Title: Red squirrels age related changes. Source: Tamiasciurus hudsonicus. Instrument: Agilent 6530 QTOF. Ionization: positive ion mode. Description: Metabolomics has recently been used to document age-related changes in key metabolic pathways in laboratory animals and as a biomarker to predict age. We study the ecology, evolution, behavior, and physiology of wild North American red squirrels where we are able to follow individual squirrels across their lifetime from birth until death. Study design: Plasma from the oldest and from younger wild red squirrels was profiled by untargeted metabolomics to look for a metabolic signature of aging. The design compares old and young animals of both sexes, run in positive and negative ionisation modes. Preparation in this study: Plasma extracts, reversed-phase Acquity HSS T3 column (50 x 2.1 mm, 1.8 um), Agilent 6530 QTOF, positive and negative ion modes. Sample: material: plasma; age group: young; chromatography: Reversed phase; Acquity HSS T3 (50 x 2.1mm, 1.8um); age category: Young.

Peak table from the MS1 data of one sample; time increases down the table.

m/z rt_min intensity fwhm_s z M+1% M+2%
158.003 4.09 4.5e3 102 - - -
227.050 4.09 3.7e3 4 1 17 -
304.104 4.09 2.8e3 8 - - -
309.060 4.10 1.2e4 8 1 13 -
163.017 4.11 2.9e3 6 - - -
214.051 4.18 6.5e3 7 - - -
192.069 4.18 5.5e3 7 - - -
181.083 4.19 5.9e3 6 - - -
247.144 4.20 1.2e4 6 1 21 -
187.094 4.23 7.9e3 6 - - -
142.966 4.25 3.1e3 97 - - -
236.129 4.26 6.6e3 7 - - -
236.128 4.28 7.1e3 7 1 17 -
139.074 4.31 2.5e3 5 - - -
158.117 4.33 3.6e3 5 - - -
224.092 4.33 2.9e3 5 - - -
192.066 4.38 3.9e3 6 - - -
220.119 4.38 3.0e3 5 - - -
189.020 4.41 3.1e3 5 - - -
261.145 4.42 3.8e3 7 1 15 -
211.061 4.43 2.9e3 6 - - -
160.096 4.44 2.9e3 9 - - -
182.079 4.46 3.9e3 9 - - -
157.084 4.47 9.6e3 5 - - -
175.034 4.47 3.1e3 10 - - -
135.101 4.47 2.8e3 5 - - -
210.045 4.48 4.5e3 9 - - -
226.016 4.48 3.2e3 9 - - -
225.103 4.51 8.3e3 3 1 16 -
223.064 4.55 5.5e3 6 - - -
245.046 4.57 1.2e4 5 1 11 -
298.097 4.57 1.0e4 5 1 17 5
248.118 4.67 7.2e3 9 - - -
151.073 4.69 3.7e3 6 - - -
261.145 4.71 1.7e4 6 1 13 4
115.077 4.73 8.2e3 5 - - -
116.029 4.77 3.1e3 99 - - -
226.016 4.89 4.0e3 9 - - -
175.034 4.89 3.5e3 11 1 17 -
267.044 4.89 3.1e3 9 - - -
210.045 4.91 5.0e3 7 1 16 -
242.062 4.91 2.5e3 10 - - -
155.013 4.92 3.0e3 6 - - -
134.039 4.94 2.5e3 51 - - -
261.130 4.95 9.6e3 5 1 14 -
239.147 4.95 2.9e3 6 - - -
130.159 4.97 5.1e3 4 1 11 -
239.059 4.97 4.6e3 4 - - -
256.084 4.97 3.1e3 6 - - -
213.074 4.98 1.1e4 5 1 14 -
173.081 4.98 4.2e3 6 - - -
366.126 4.99 4.1e3 5 1 23 -
138.055 5.02 4.2e3 5 - - -
183.099 5.03 5.6e3 10 1 12 -
229.064 5.04 3.1e3 5 - - -
190.050 5.07 3.2e3 8 - - -
275.139 5.14 7.9e3 5 1 20 83
295.129 5.17 1.2e4 6 1 17 -
280.154 5.22 5.1e3 5 - - -
167.014 5.24 2.6e3 40 - - -
259.087 5.27 8.1e3 4 1 18 -
126.976 5.31 3.9e3 79 - - -
158.999 5.34 2.5e3 32 - - -
265.119 5.35 3.8e3 4 1 16 9
84.960 5.37 1.0e4 101 - - -
182.995 5.42 4.1e3 2 - - -
93.055 5.47 1.1e4 6 1 7 -
274.084 5.47 4.6e3 5 1 30 -
65.047 5.47 2.5e3 6 - - -
206.058 5.48 9.8e3 6 1 10 5
273.076 5.48 4.3e3 4 - - -
138.063 5.49 1.7e4 6 - - -
120.054 5.49 1.6e4 6 - - -
126.986 5.53 3.2e3 12 - - -
211.103 5.54 3.2e3 6 - - -
159.007 5.55 2.7e3 17 - - -
182.992 5.57 4.7e3 15 1 11 -
155.072 5.67 5.5e3 5 1 9 -
115.080 5.67 4.2e3 5 - - -
69.074 5.68 2.6e3 6 - - -
276.130 5.73 2.9e3 6 - - -
116.520 5.76 3.9e3 6 - - -
217.156 5.77 4.3e3 5 - - -
118.087 5.78 4.1e3 385 - - -
137.035 5.78 3.0e3 6 - - -
142.967 5.79 3.0e3 41 - - -
252.089 5.85 4.7e3 6 - - -
274.071 5.85 2.9e3 5 - - -
183.065 5.88 1.1e4 5 - - -
143.071 5.88 3.1e3 6 - - -
167.018 5.88 3.0e3 31 - - -
246.010 5.89 2.7e3 7 - - -
212.091 5.93 3.2e3 6 - - -
190.109 5.94 3.1e3 6 - - -
257.101 6.07 9.0e3 4 1 10 -
217.109 6.07 2.5e3 5 - - -
126.978 6.09 4.2e3 38 - - -
283.175 6.12 3.5e3 6 - - -
305.158 6.13 9.3e3 4 1 15 -
283.179 6.13 2.8e3 5 - - -
258.171 6.18 4.5e3 5 1 17 -
211.096 6.23 4.9e3 5 1 12 -
319.166 6.27 3.1e3 5 - - -
260.186 6.38 2.7e3 5 - - -
158.006 6.42 4.4e3 69 - - -
136.032 6.44 2.5e3 5 - - -
255.075 6.44 1.0e4 5 - - -
203.140 6.44 6.9e3 5 1 14 -
130.067 6.46 3.0e3 5 - - -
160.134 6.49 1.5e4 5 1 10 -
317.140 6.49 3.4e3 5 1 25 -
345.135 6.49 2.6e3 5 - - -
385.127 6.50 6.4e3 5 1 26 -
114.128 6.50 3.6e3 5 1 11 -
327.124 6.50 2.5e3 5 1 26 -
380.171 6.51 4.5e3 5 1 22 -
171.100 6.53 3.5e3 7 - - -
209.081 6.55 3.3e3 5 - - -
273.086 6.60 3.7e3 4 1 19 -
260.185 6.65 7.2e3 6 1 16 -
260.186 6.66 7.2e3 5 1 16 -
107.046 6.67 3.1e3 4 - - -
189.053 6.67 2.6e3 5 - - -
369.132 6.74 7.2e3 5 1 23 -
329.139 6.74 5.7e3 5 - - -
364.175 6.74 4.4e3 5 - - -
311.128 6.74 2.9e3 5 1 25 -
139.112 6.79 1.3e4 5 1 11 -
83.050 6.79 2.8e3 5 - - -
183.064 6.90 7.0e3 5 - - -
273.182 6.91 2.8e3 6 - - -
273.180 6.92 2.9e3 5 - - -
143.070 6.92 2.6e3 5 - - -
255.128 6.97 7.0e3 5 1 21 -
196.095 6.99 6.7e3 5 - - -
174.113 6.99 5.0e3 5 1 17 -
128.108 6.99 3.3e3 6 - - -
922.010 7.08 1.1e4 1288 - - -
300.136 7.12 5.5e3 4 1 19 -
344.228 7.14 3.1e3 4 1 20 -
349.184 7.15 1.1e4 4 1 17 -
327.202 7.16 3.5e3 5 - - -
297.139 7.18 5.9e3 5 - - -
476.167 7.20 6.0e3 5 1 28 7
134.040 7.29 2.7e3 81 - - -
86.097 7.33 3.1e3 6 - - -
128.107 7.34 1.0e4 5 1 11 -
156.102 7.34 8.2e3 5 - - -
132.102 7.34 6.5e3 6 1 8 -
158.004 7.34 4.1e3 79 - - -
127.045 7.34 2.8e3 3 - - -
215.126 7.44 6.2e3 5 - - -
242.176 7.46 6.0e3 5 1 17 -
181.084 7.49 2.9e3 6 - - -
283.134 7.55 1.6e4 5 1 21 -
329.139 7.55 1.1e4 5 1 22 5
311.129 7.55 5.6e3 5 1 25 -
182.565 7.55 3.3e3 5 - - -
243.121 7.56 6.3e3 4 1 13 -
228.064 7.57 3.8e3 6 - - -
185.120 7.57 3.8e3 5 - - -
206.082 7.58 6.0e3 5 - - -
215.126 7.58 2.8e3 8 - - -
167.066 7.67 4.0e3 3 - - -
377.146 7.74 1.0e4 4 1 23 5
147.058 7.80 1.6e4 5 1 12 -
146.063 7.80 2.7e3 6 - - -
181.084 7.81 3.1e3 6 - - -
167.014 7.86 3.6e3 115 - - -
210.110 7.87 3.7e3 4 - - -
170.118 7.87 2.9e3 5 - - -
162.092 7.88 2.6e3 6 - - -
208.097 7.89 1.3e4 5 - - -
230.079 7.89 1.3e4 5 1 11 -
126.978 7.89 4.3e3 46 - - -
166.086 7.89 3.4e3 5 - - -
199.097 7.89 2.6e3 5 - - -
187.096 7.89 8.8e3 5 - - -
239.090 7.89 7.0e3 5 1 18 -
167.016 7.95 3.7e3 6 - - -
319.078 8.01 7.1e3 5 1 20 -
308.152 8.02 3.0e3 8 - - -
239.090 8.04 3.4e3 4 - - -
371.230 8.04 2.6e3 4 - - -
388.254 8.05 3.6e3 4 1 22 -
393.209 8.06 1.0e4 4 1 19 -
128.106 8.06 4.1e3 9 - - -
194.118 8.10 2.6e3 199 - - -
269.091 8.11 1.0e4 5 1 17 -
143.032 8.11 2.6e3 10 - - -
195.113 8.14 2.7e3 5 - - -
251.104 8.29 3.1e3 4 - - -
184.999 8.29 2.7e3 9 - - -
253.098 8.30 5.0e3 5 - - -
185.115 8.35 2.9e3 6 - - -
204.124 8.40 5.4e3 5 - - -
226.105 8.40 4.2e3 5 - - -
157.086 8.45 1.2e4 5 - - -
175.097 8.45 4.1e3 5 - - -
130.066 8.59 3.4e3 5 - - -
